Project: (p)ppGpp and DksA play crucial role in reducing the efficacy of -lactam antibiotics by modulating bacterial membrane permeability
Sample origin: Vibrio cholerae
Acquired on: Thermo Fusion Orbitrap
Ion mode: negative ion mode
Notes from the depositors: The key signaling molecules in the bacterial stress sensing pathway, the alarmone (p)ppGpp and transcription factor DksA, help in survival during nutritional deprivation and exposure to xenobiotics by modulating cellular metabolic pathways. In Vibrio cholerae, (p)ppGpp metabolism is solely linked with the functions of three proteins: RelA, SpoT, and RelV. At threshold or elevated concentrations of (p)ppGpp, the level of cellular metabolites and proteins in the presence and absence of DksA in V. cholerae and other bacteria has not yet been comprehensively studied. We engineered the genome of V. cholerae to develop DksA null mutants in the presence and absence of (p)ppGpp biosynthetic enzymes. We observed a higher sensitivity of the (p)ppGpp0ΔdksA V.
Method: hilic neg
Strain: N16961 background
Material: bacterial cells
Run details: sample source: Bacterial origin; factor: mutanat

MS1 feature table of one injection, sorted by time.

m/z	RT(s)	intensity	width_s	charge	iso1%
157.0142	354	5.2e3	23	-	-
136.0403	354	5.1e3	25	-	-
404.9877	356	3.4e4	7	-	-
204.0045	356	3.1e4	14	-	-
739.0299	356	2.9e4	5	-	-
576.0022	356	2.9e4	12	-	-
243.0624	356	2.5e4	9	-	-
591.9763	356	2.3e4	5	-	-
627.9532	356	2.3e4	7	-	-
500.0904	356	2.1e4	9	-	-
589.9970	356	1.8e4	9	-	-
244.0141	356	1.7e4	14	-	-
629.9503	356	1.6e4	11	-	-
375.0191	356	1.6e4	7	-	-
611.9788	356	1.6e4	9	-	-
246.9975	356	1.5e4	12	-	-
246.1178	356	1.5e4	7	-	-
560.0281	356	1.4e4	11	-	-
229.0354	356	1.4e4	9	-	-
156.0302	356	1.4e4	11	-	-
406.9847	356	1.3e4	7	-	-
230.0074	356	1.2e4	14	-	-
649.9351	356	1.1e4	9	-	-
665.9089	356	9.8e3	11	-	-
125.8995	356	8.5e3	25	-	-
251.9893	356	8.5e3	9	-	-
766.1080	356	7.9e3	12	-	-
392.9909	356	7.4e3	11	-	-
246.0211	356	7.4e3	9	-	-
203.0562	356	6.4e3	12	-	-
230.0671	356	5.7e3	12	-	-
293.0993	358	4.3e4	14	-	-
743.0743	358	4.0e4	7	1	25
228.0489	358	3.3e4	14	-	-
267.0182	358	2.4e4	7	-	-
183.9707	358	2.1e4	7	-	-
123.9020	358	2.1e4	18	-	-
765.0561	358	2.0e4	5	-	-
306.0768	358	1.9e4	12	-	-
234.0620	358	1.7e4	12	-	-
247.0460	358	1.7e4	7	-	-
337.0631	358	1.6e4	11	-	-
829.0401	358	1.6e4	9	-	-
181.9860	358	1.5e4	7	-	-
132.9960	358	1.5e4	11	-	-
134.8660	358	1.5e4	21	-	-
580.0467	358	1.4e4	9	-	-
145.5771	358	1.3e4	9	-	-
146.5166	358	1.2e4	9	-	-
136.8631	358	1.1e4	16	-	-
522.0721	358	1.0e4	9	-	-
132.9994	358	1.0e4	11	-	-
727.0997	358	8.8e3	7	-	-
302.0495	358	7.0e3	11	-	-
214.0334	358	6.3e3	12	-	-
133.0295	358	5.8e3	12	-	-
339.0460	360	2.8e4	9	-	-
318.0234	360	2.4e4	12	-	-
134.8646	360	2.3e4	21	-	-
145.0141	360	2.2e4	18	-	-
191.0673	360	2.2e4	9	-	-
791.0843	360	1.9e4	11	-	-
373.1003	360	1.6e4	9	-	-
354.0003	360	1.5e4	18	-	-
716.0521	360	1.2e4	7	-	-
163.0248	360	9.4e3	16	-	-
261.9869	360	7.7e3	11	-	-
274.0571	360	5.2e3	7	-	-
644.0306	361	4.5e4	9	1	18
302.5337	361	4.5e4	11	2	23
246.0621	361	4.5e4	9	-	-
717.2955	361	2.9e4	7	1	27
358.1441	361	2.1e4	7	-	-
260.0778	361	1.8e4	9	-	-
303.9513	361	1.3e4	9	-	-
628.0565	361	1.2e4	7	-	-
557.0803	361	1.2e4	11	-	-
265.9955	361	1.1e4	9	-	-
211.0014	361	1.1e4	16	-	-
98.9557	361	1.1e4	11	-	-
242.0672	361	9.7e3	7	-	-
351.9976	361	8.4e3	12	-	-
321.0496	361	7.8e3	21	-	-
669.9533	361	7.2e3	7	-	-
285.0497	361	6.1e3	9	-	-
288.1203	361	5.7e3	12	-	-
255.1101	361	4.9e3	9	-	-
137.8917	361	4.3e3	21	-	-
574.0597	363	2.6e4	9	-	-
233.0304	363	2.4e4	11	-	-
319.9252	363	2.3e4	11	-	-
531.0650	363	2.0e4	12	-	-
603.0040	363	2.0e4	9	-	-
228.0518	363	1.8e4	7	-	-
356.0156	363	1.8e4	12	-	-
516.0541	363	1.6e4	9	-	-
72.9929	363	1.5e4	30	-	-
175.0247	363	1.2e4	16	-	-
290.0883	363	1.2e4	7	-	-
512.5739	363	9.1e3	16	-	-
488.9604	363	9.0e3	9	-	-
670.1648	363	8.9e3	7	-	-
161.0647	363	8.8e3	11	-	-
508.0378	363	7.7e3	9	-	-
125.0243	363	5.9e3	14	-	-
144.0665	363	5.5e3	44	-	-
569.0207	363	5.4e3	9	-	-
171.0299	363	4.5e3	9	-	-
344.0404	365	2.1e4	9	-	-
245.9712	365	2.0e4	14	-	-
318.0597	365	1.9e4	12	-	-
213.0171	365	1.5e4	18	-	-
466.9784	365	1.4e4	14	-	-
455.0976	365	1.3e4	16	-	-
132.9948	365	1.2e4	12	-	-
470.5632	365	1.2e4	11	-	-
175.0724	365	1.0e4	11	-	-
215.1038	365	1.0e4	11	-	-
316.0441	365	9.9e3	12	-	-
414.0212	365	9.9e3	7	-	-
156.0666	365	7.8e3	12	-	-
332.0477	365	7.4e3	14	-	-
201.9814	365	6.8e3	12	-	-
135.0208	365	6.2e3	11	-	-
210.9918	365	5.9e3	11	-	-
185.0568	365	5.3e3	11	-	-
541.0246	365	5.3e3	9	-	-
343.0500	367	4.2e4	7	-	-
618.0859	367	3.2e4	12	-	-
173.0090	367	3.1e4	21	-	-
173.0567	367	2.8e4	12	-	-
205.0354	367	2.5e4	12	-	-
260.0889	367	2.2e4	11	-	-
687.1075	367	2.1e4	7	-	-
620.0540	367	1.6e4	7	-	-
588.0754	367	1.3e4	16	-	-
213.0041	367	1.2e4	30	-	-
406.5429	367	1.1e4	9	-	-
402.6678	367	9.1e3	7	-	-
493.1091	367	8.5e3	11	-	-
241.0943	367	6.4e3	9	-	-
376.0659	367	6.2e3	11	-	-
111.0086	368	4.1e4	11	-	-
387.1147	368	4.0e4	7	-	-
404.1048	368	3.5e4	7	-	-
475.1306	368	3.2e4	9	-	-
330.0611	368	2.6e4	20	-	-
88.9879	368	2.1e4	27	-	-
499.1074	368	1.8e4	9	-	-
289.1044	368	1.6e4	7	-	-
282.1196	368	1.5e4	14	-	-
439.0766	368	1.3e4	7	-	-
726.2131	368	1.1e4	7	-	-
334.1257	368	9.8e3	9	-	-
274.1047	368	9.2e3	9	-	-
406.0511	368	5.9e3	11	-	-
588.6560	370	3.8e4	7	-	-
136.8916	370	3.5e4	44	-	-
444.0327	370	3.1e4	11	-	-
257.0070	370	2.4e4	16	-	-
231.0987	370	2.4e4	14	-	-
304.1152	370	2.1e4	12	-	-
271.0340	370	2.0e4	12	-	-
633.6195	370	1.9e4	7	-	-
765.1006	370	1.7e4	9	2	61
169.8771	370	1.4e4	27	-	-
560.1451	370	1.3e4	7	-	-
283.1050	370	1.2e4	11	-	-
607.1563	370	1.2e4	7	-	-
215.0674	370	1.1e4	12	-	-
442.0526	370	1.0e4	7	-	-
398.0534	370	7.2e3	7	-	-
222.9681	370	6.7e3	48	-	-
421.9858	370	6.3e3	16	-	-
201.0881	372	4.3e4	11	-	-
482.1023	372	3.8e4	7	-	-
74.0246	372	3.2e4	12	-	-
603.6608	372	2.7e4	7	2	70
329.0305	372	2.0e4	11	-	-
462.0671	372	1.9e4	11	-	-
178.0721	372	1.8e4	20	-	-
184.9856	372	1.8e4	23	-	-
554.0625	372	1.7e4	7	-	-
268.9836	372	1.6e4	11	-	-
638.0313	372	1.6e4	7	-	-
419.9885	372	1.6e4	11	-	-
313.0446	372	1.4e4	11	-	-
360.9847	372	1.3e4	12	-	-
246.0175	372	1.2e4	32	-	-
347.0530	372	1.1e4	16	-	-
175.0611	372	9.4e3	48	-	-
364.9449	372	6.9e3	9	-	-
203.0673	372	5.6e3	12	-	-
136.9644	372	5.4e3	18	-	-
153.9909	372	5.3e3	7	-	-
290.0996	374	3.8e4	11	-	-
227.1038	374	3.3e4	11	-	-
347.0400	374	3.1e4	11	-	-
230.5299	374	2.5e4	11	-	-
220.9711	374	1.8e4	25	-	-
